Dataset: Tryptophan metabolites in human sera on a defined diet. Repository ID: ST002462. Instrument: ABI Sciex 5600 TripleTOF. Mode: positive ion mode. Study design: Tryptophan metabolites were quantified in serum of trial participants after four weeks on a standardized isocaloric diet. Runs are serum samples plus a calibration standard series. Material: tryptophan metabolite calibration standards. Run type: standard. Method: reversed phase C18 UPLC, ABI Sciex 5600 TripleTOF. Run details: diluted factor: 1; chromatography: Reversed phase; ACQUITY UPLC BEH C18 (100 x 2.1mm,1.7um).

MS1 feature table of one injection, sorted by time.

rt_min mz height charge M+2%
7.94 172.011 2.6e2 - -
7.94 139.125 2.5e2 - -
8.17 205.108 3.1e2 - -
8.28 170.078 1.6e4 - -
8.28 188.091 1.2e4 - -
8.28 115.064 4.0e2 - -
8.36 160.091 1.2e3 - -
8.36 213.134 3.3e2 - -
8.43 55.937 5.1e2 - -
8.43 71.934 4.8e2 - -
8.43 53.016 4.1e2 - -
8.43 55.012 3.8e2 - -
8.43 239.116 3.1e2 - -
8.47 98.969 1.3e3 - -
8.47 113.973 1.1e3 - -
8.47 97.970 7.6e2 - -
8.47 143.973 6.2e2 - -
8.47 236.966 4.9e2 - -
8.47 239.180 4.0e2 - -
8.47 118.097 4.0e2 - -
8.47 332.252 3.4e2 - -
8.47 145.968 3.0e2 - -
8.47 124.098 3.0e2 - -
8.47 279.126 2.9e2 - -
8.47 129.065 2.9e2 - -
8.47 235.195 2.7e2 - -
8.47 153.142 2.7e2 - -
8.47 140.082 2.5e2 - -
8.51 226.112 2.5e2 - -
8.55 335.164 3.7e2 - -
8.55 138.993 2.6e2 - -
8.63 293.165 4.7e2 - -
8.66 190.106 3.2e4 1 -
8.66 130.077 2.6e4 - -
8.66 172.094 8.2e3 1 -
8.66 141.972 7.8e2 - -
8.66 97.975 6.1e2 - -
8.70 136.074 5.1e2 - -
8.70 208.967 4.3e2 - -
8.70 114.101 3.6e2 - -
8.70 155.098 3.3e2 - -
8.70 142.979 3.2e2 - -
8.70 110.970 2.8e2 - -
8.70 172.007 2.7e2 - -
8.70 139.124 2.5e2 - -
8.74 84.003 2.9e2 - -
8.74 108.090 2.4e2 - -
8.78 220.139 3.5e2 - -
8.78 236.195 2.6e2 - -
8.93 235.155 3.1e2 - -
8.97 225.135 3.3e2 - -
9.12 222.172 2.7e2 - -
9.24 119.096 3.5e2 - -
9.43 97.971 7.2e2 - -
9.47 335.167 7.7e2 - -
9.47 391.332 4.6e2 - -
9.47 99.977 4.0e2 - -
9.47 156.982 3.5e2 - -
9.47 181.105 3.4e2 - -
9.47 300.182 3.4e2 - -
9.47 279.191 3.2e2 - -
9.47 158.098 3.1e2 - -
9.47 154.985 2.8e2 - -
9.47 107.096 2.7e2 - -
9.47 129.081 2.6e2 - -
9.47 341.135 2.4e2 - -
9.47 303.155 2.4e2 - -
9.62 97.963 2.8e2 - -
9.66 118.076 3.7e2 - -
9.70 170.078 3.4e3 - -
9.70 188.091 3.0e3 - -
9.70 171.081 1.4e3 - -
9.70 187.083 1.3e3 - -
9.78 305.194 2.5e2 - -
9.78 258.916 2.5e2 - -
9.89 126.975 7.7e2 - -
9.89 213.134 2.8e2 - -
9.93 114.981 4.3e2 - -
9.93 236.966 3.2e2 - -
9.93 273.198 2.6e2 - -
9.93 172.995 2.5e2 - -
10.35 128.963 6.3e2 - -
10.35 99.977 3.6e2 - -
10.39 241.279 3.4e2 - -
10.39 150.142 3.1e2 - -
10.39 193.143 2.7e2 - -
10.39 155.019 2.4e2 - -
10.43 277.073 1.1e4 - -
10.43 279.070 5.4e3 - -
10.47 213.169 8.7e2 - -
10.50 226.206 2.0e3 1 -
10.50 266.203 8.7e2 - -
10.50 244.218 6.8e2 - -
10.73 274.307 9.2e2 - -
10.81 261.141 7.5e2 - -
10.89 69.999 4.6e2 - -
10.89 55.938 4.2e2 - -
10.89 84.004 3.7e2 - -
10.89 61.043 2.9e2 - -
10.93 158.977 3.3e3 1 -
10.93 124.976 1.7e3 - -
10.93 217.129 7.4e2 - -
10.93 186.977 6.5e2 - -
10.93 391.334 6.5e2 - -
10.93 182.981 5.6e2 - -
10.93 90.515 5.5e2 - -
10.93 236.196 5.4e2 - -
10.93 220.136 5.2e2 - -
10.93 352.355 4.9e2 - -
10.93 142.980 4.8e2 - -
10.93 413.316 4.6e2 - -
10.93 130.062 4.6e2 - -
10.93 353.360 4.5e2 - -
10.93 279.127 4.2e2 - -
10.93 175.995 4.0e2 - -
10.93 126.983 3.9e2 - -
10.93 205.108 3.9e2 - -
10.93 199.115 3.8e2 - -
10.93 140.082 3.7e2 - -
10.93 293.208 3.7e2 - -
10.93 81.059 3.5e2 - -
10.93 127.049 3.4e2 - -
10.93 141.001 3.4e2 - -
10.93 94.973 3.1e2 - -
10.93 101.972 3.0e2 - -
10.93 149.107 2.9e2 - -
10.93 177.183 2.9e2 - -
10.93 129.065 2.7e2 - -
10.93 158.171 2.6e2 - -
10.93 103.965 2.4e2 - -
10.93 194.139 2.4e2 - -
10.96 96.969 3.3e3 - -
10.96 68.016 1.4e3 - -
10.96 122.108 1.1e3 - -
10.96 186.078 1.0e3 - -
10.96 99.977 7.6e2 - -
10.96 100.964 7.6e2 - -
10.96 143.973 6.9e2 - -
10.96 108.090 5.3e2 - -
10.96 124.098 5.0e2 - -
10.96 156.981 3.1e2 - -
10.96 102.963 2.7e2 - -
10.96 139.053 2.7e2 - -
11.00 335.166 1.3e3 - -
11.00 115.974 1.2e3 - -
11.00 195.934 9.3e2 - -
11.00 97.968 9.0e2 - -
11.00 149.037 7.6e2 - -
11.00 303.921 6.2e2 - -
11.00 190.954 6.1e2 - -
11.00 279.191 5.6e2 - -
11.00 84.966 5.5e2 - -
11.00 114.981 4.8e2 - -
11.00 132.078 4.6e2 - -
11.00 117.969 4.6e2 - -
11.00 185.137 4.5e2 - -
11.00 201.094 4.4e2 - -
11.00 110.969 3.7e2 - -
11.00 268.135 2.9e2 - -
11.19 352.357 4.9e2 - -
11.19 371.147 4.3e2 1 -
11.19 192.160 2.7e2 - -
11.23 55.012 3.4e2 - -
11.31 242.313 4.7e2 1 -
11.35 195.124 3.2e2 - -
11.65 158.170 2.2e3 - -
11.65 311.279 4.4e2 - -
11.69 132.094 2.5e3 - -
11.69 310.276 1.1e3 - -
11.69 117.946 9.9e2 - -
11.69 145.944 5.5e2 - -
11.73 211.193 6.1e2 - -
11.73 193.180 4.8e2 - -
11.73 175.167 2.7e2 - -
11.73 266.182 2.5e2 - -
11.73 227.165 2.5e2 - -
11.77 250.207 4.8e3 1 -
11.77 228.222 3.3e3 1 -
11.81 335.168 1.1e3 - -
11.81 273.199 5.0e2 - -
11.81 150.143 4.8e2 - -
11.81 129.066 4.6e2 - -
11.81 159.981 4.3e2 - -
11.81 279.126 4.2e2 - -
11.81 136.075 4.1e2 - -
11.81 275.195 4.0e2 - -
11.81 157.983 3.8e2 - -
11.81 241.281 3.5e2 - -
11.81 253.209 3.4e2 - -
11.81 277.174 3.4e2 - -
11.81 195.124 3.2e2 - -
11.81 209.140 3.1e2 - -
11.81 258.915 2.8e2 - -
11.81 103.964 2.8e2 - -
11.81 171.165 2.8e2 - -
11.81 371.366 2.7e2 - -
11.81 215.913 2.6e2 - -
11.88 145.137 2.8e3 1 -
11.88 257.102 2.5e3 1 -
11.88 285.100 1.2e3 - -
11.88 242.097 6.1e2 - -
11.88 195.092 4.3e2 - -
11.88 224.096 3.2e2 - -
11.88 283.129 2.8e2 - -
11.88 244.094 2.5e2 - -
11.92 223.090 6.1e2 - -
12.04 55.011 3.7e2 - -
12.04 186.977 3.6e2 - -
12.08 124.976 1.3e3 - -
12.08 98.969 1.2e3 - -
12.08 225.173 1.1e3 - -
12.08 115.974 1.0e3 - -
12.08 186.078 9.0e2 - -
12.08 100.965 5.7e2 - -
12.08 193.146 5.5e2 - -
12.08 247.159 5.0e2 - -
12.08 99.977 4.9e2 - -
12.08 143.973 4.9e2 - -
12.08 140.001 4.8e2 - -
12.08 142.979 4.8e2 - -
12.08 224.098 4.7e2 - -
12.08 114.101 4.6e2 - -
12.08 90.514 4.6e2 - -
12.08 118.097 4.4e2 - -
12.08 140.082 4.3e2 - -
12.08 199.119 4.2e2 - -
12.08 139.125 4.1e2 - -
12.08 97.963 4.0e2 - -
12.08 235.160 4.0e2 - -
12.08 241.134 3.9e2 - -
12.08 109.110 3.6e2 - -
12.08 187.079 3.6e2 - -
12.08 145.968 3.5e2 - -
12.08 268.135 3.4e2 - -
12.08 172.997 3.0e2 - -
12.08 157.100 2.9e2 - -
12.08 178.141 2.9e2 - -
12.08 169.140 2.6e2 - -
12.08 169.104 2.6e2 - -
12.08 91.061 2.5e2 - -
12.11 69.999 5.1e2 - -
12.11 84.003 3.4e2 - -
12.19 271.219 9.5e2 - -
12.23 335.166 9.5e2 1 -
12.23 126.974 8.4e2 - -
12.23 177.074 8.4e2 - -
12.23 350.297 7.3e2 - -
12.23 341.137 6.9e2 - -
12.23 413.321 6.8e2 - -
12.23 239.117 6.2e2 - -
12.23 213.171 4.9e2 - -
12.23 136.125 4.7e2 - -
12.23 221.177 4.5e2 - -
12.23 215.151 4.0e2 - -
12.23 279.190 3.9e2 - -
12.23 123.110 3.9e2 - -
12.23 253.138 3.7e2 - -
12.23 236.195 3.6e2 - -
12.23 91.513 3.5e2 - -
12.23 182.983 3.3e2 - -
12.23 115.950 3.3e2 - -
12.23 270.309 3.2e2 - -
12.23 99.958 2.9e2 - -
12.23 123.092 2.8e2 - -
12.23 240.225 2.7e2 - -
12.23 135.092 2.7e2 - -
12.23 171.118 2.7e2 - -
12.23 138.992 2.5e2 - -
12.23 153.144 2.4e2 - -
12.27 245.107 2.1e3 - -
12.27 149.038 1.5e3 1 -
12.42 81.059 2.6e2 - -
12.46 179.126 3.4e2 - -
12.50 67.033 5.3e2 - -
12.50 53.016 5.2e2 - -
12.50 173.097 4.9e2 - -
12.50 52.021 2.9e2 - -
12.50 305.195 2.7e2 - -
12.54 172.189 7.6e2 - -
12.54 235.197 5.0e2 - -
12.54 277.175 3.8e2 - -
12.54 243.915 3.2e2 - -
12.54 234.120 2.9e2 - -
12.69 349.034 7.0e2 - -
12.69 351.031 6.1e2 - -
12.69 329.046 5.6e2 - -
12.69 327.050 4.8e2 - -
12.69 251.029 3.4e2 - -
12.69 353.024 2.5e2 - -
12.80 323.188 2.5e2 - -
13.07 437.249 8.7e3 - -
13.07 256.258 3.7e2 - -
13.07 209.214 3.7e2 - -
13.15 195.123 1.6e3 - -
13.15 167.088 1.4e3 1 -
13.19 249.212 3.2e2 - -
13.23 326.418 1.6e3 - -
13.23 219.199 6.7e2 - -
13.23 186.205 3.2e2 - -
13.23 279.227 2.6e2 - -
13.23 237.175 2.5e2 - -
13.26 459.237 5.9e2 - -
13.26 261.164 5.1e2 - -
13.26 278.281 2.9e2 - -
13.26 255.226 2.5e2 - -
13.26 265.209 2.4e2 - -
13.30 126.973 4.6e2 - -
13.30 149.074 2.5e2 - -
13.38 52.021 5.8e2 - -
13.38 307.226 5.8e2 - -
13.38 223.137 5.4e2 - -
13.38 69.999 4.2e2 - -
13.38 55.011 3.3e2 - -
13.38 84.003 3.3e2 - -
13.38 90.514 3.0e2 - -
13.38 383.349 2.7e2 - -
13.38 99.977 2.6e2 - -
13.42 273.200 2.6e2 - -
13.46 275.194 1.5e3 - -
13.46 253.209 1.2e3 - -
13.46 53.016 6.1e2 - -
13.46 114.101 4.5e2 - -
13.46 197.137 2.8e2 - -
13.46 313.182 2.7e2 - -
13.53 251.194 5.4e2 - -
13.57 273.143 3.9e2 - -
13.61 69.999 3.7e2 - -
13.61 241.206 3.1e2 - -
13.61 419.367 2.5e2 - -
13.69 281.206 5.3e2 - -
13.69 261.165 4.1e2 - -
13.69 207.198 3.6e2 - -
13.72 255.226 2.7e2 - -
13.80 237.212 8.1e2 - -
13.80 327.120 8.0e2 - -
13.80 349.104 6.1e2 - -
13.80 181.142 3.2e2 - -
13.84 319.263 4.2e2 - -
13.88 217.129 7.7e2 - -
13.88 301.181 2.8e2 - -
13.88 287.235 2.7e2 - -
13.92 305.194 5.4e2 - -
13.92 226.206 2.4e2 - -
13.95 219.199 6.7e2 - -
13.95 296.292 2.9e2 - -
13.95 265.211 2.8e2 - -
13.95 163.128 2.7e2 - -
13.99 204.160 7.7e2 - -
13.99 318.281 5.0e2 - -
13.99 351.180 3.7e2 - -
13.99 299.197 2.8e2 - -
13.99 429.295 2.8e2 - -
14.03 235.196 7.6e2 - -
14.11 261.168 7.3e2 - -
14.11 293.244 6.1e2 - -
14.11 441.354 5.9e2 - -
14.11 279.193 5.3e2 - -
14.11 253.246 4.8e2 1 -
14.11 236.195 3.9e2 - -
14.11 415.325 3.7e2 - -
14.11 436.397 3.4e2 - -
14.11 393.346 3.0e2 - -
14.11 221.141 2.6e2 - -
14.11 251.212 2.5e2 - -
14.18 277.212 4.9e2 - -
14.18 161.113 2.6e2 - -
14.18 203.128 2.5e2 - -
14.22 365.182 1.1e3 1 -
14.22 163.092 3.3e2 - -
14.26 269.240 5.6e2 - -
14.26 357.306 4.6e2 - -
14.34 335.167 1.5e4 1 1
14.34 313.182 2.3e3 - -
14.34 205.108 1.8e3 - -
14.34 149.038 1.5e3 - -
14.34 91.061 7.2e2 - -
14.34 351.143 7.1e2 - -
14.34 239.097 4.4e2 - -
14.34 321.279 2.8e2 - -
14.41 219.199 1.3e3 - -
14.53 301.178 2.9e3 1 -
14.57 247.196 2.8e2 - -
14.68 257.277 2.8e2 - -
14.84 219.199 1.5e3 1 -
14.84 213.135 3.0e2 - -
14.87 228.257 3.2e2 - -
14.95 80.055 1.5e4 1 -
14.95 415.324 3.3e2 - -
15.03 163.128 5.5e2 - -
15.18 217.129 9.0e2 - -
15.18 124.976 8.5e2 - -
15.18 441.354 8.3e2 - -
15.18 279.191 6.5e2 - -
15.18 321.279 5.3e2 - -
15.18 123.110 4.5e2 - -
15.18 419.369 4.2e2 1 -
15.18 69.998 3.5e2 - -
15.18 99.977 3.2e2 - -
15.18 341.347 3.2e2 - -
15.18 371.362 2.8e2 - -
